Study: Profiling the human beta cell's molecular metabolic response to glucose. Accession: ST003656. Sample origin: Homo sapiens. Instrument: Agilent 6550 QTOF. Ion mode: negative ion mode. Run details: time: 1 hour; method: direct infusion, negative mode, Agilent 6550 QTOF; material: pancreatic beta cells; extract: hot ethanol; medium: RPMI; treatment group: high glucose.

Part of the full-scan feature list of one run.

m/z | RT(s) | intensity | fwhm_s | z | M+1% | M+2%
833.515 | 9 | 1.4e4 | 5 | - | - | -
830.604 | 9 | 1.4e4 | 3 | - | - | -
464.768 | 10 | 1.5e4 | 6 | - | - | -
920.510 | 10 | 1.3e4 | 7 | - | - | -
850.492 | 10 | 1.2e4 | 4 | - | - | -
876.504 | 11 | 1.4e4 | 9 | - | - | -
786.632 | 11 | 1.3e4 | 6 | - | - | -
808.500 | 11 | 1.3e4 | 4 | - | - | -
780.577 | 11 | 1.3e4 | 10 | - | - | -
919.329 | 11 | 1.3e4 | 5 | - | - | -
588.606 | 11 | 1.4e4 | 3 | - | - | -
498.706 | 11 | 1.4e4 | 4 | - | - | -
209.155 | 11 | 1.4e4 | 9 | - | - | -
668.654 | 11 | 1.3e4 | 4 | - | - | -
541.723 | 11 | 1.3e4 | 5 | - | - | -
736.527 | 12 | 1.4e4 | 6 | - | - | -
614.623 | 12 | 1.4e4 | 3 | - | - | -
754.555 | 12 | 1.4e4 | 4 | - | - | -
194.872 | 12 | 1.4e4 | 4 | - | - | -
656.611 | 12 | 1.4e4 | 3 | - | - | -
549.709 | 12 | 1.3e4 | 4 | - | - | -
557.694 | 13 | 1.3e4 | 4 | - | - | -
306.863 | 13 | 1.2e4 | 6 | - | - | -
900.619 | 14 | 1.4e4 | 4 | - | - | -
830.605 | 14 | 1.3e4 | 4 | - | - | -
796.679 | 14 | 1.2e4 | 3 | - | - | -
832.743 | 15 | 1.5e4 | 4 | - | - | -
570.768 | 15 | 1.5e4 | 4 | - | - | -
572.765 | 15 | 1.4e4 | 4 | - | - | -
766.735 | 15 | 1.4e4 | 3 | - | - | -
132.868 | 15 | 1.4e4 | 4 | - | - | -
788.541 | 15 | 1.4e4 | 8 | - | - | -
802.573 | 15 | 1.3e4 | 9 | - | - | -
800.566 | 15 | 1.3e4 | 9 | - | - | -
1008.617 | 15 | 1.3e4 | 3 | - | - | -
742.715 | 15 | 1.2e4 | 4 | - | - | -
325.183 | 15 | 1.2e4 | 9 | - | - | -
828.589 | 15 | 1.1e4 | 8 | - | - | -
379.025 | 15 | 1.0e4 | 5 | - | - | -
708.775 | 16 | 1.3e4 | 3 | - | - | -
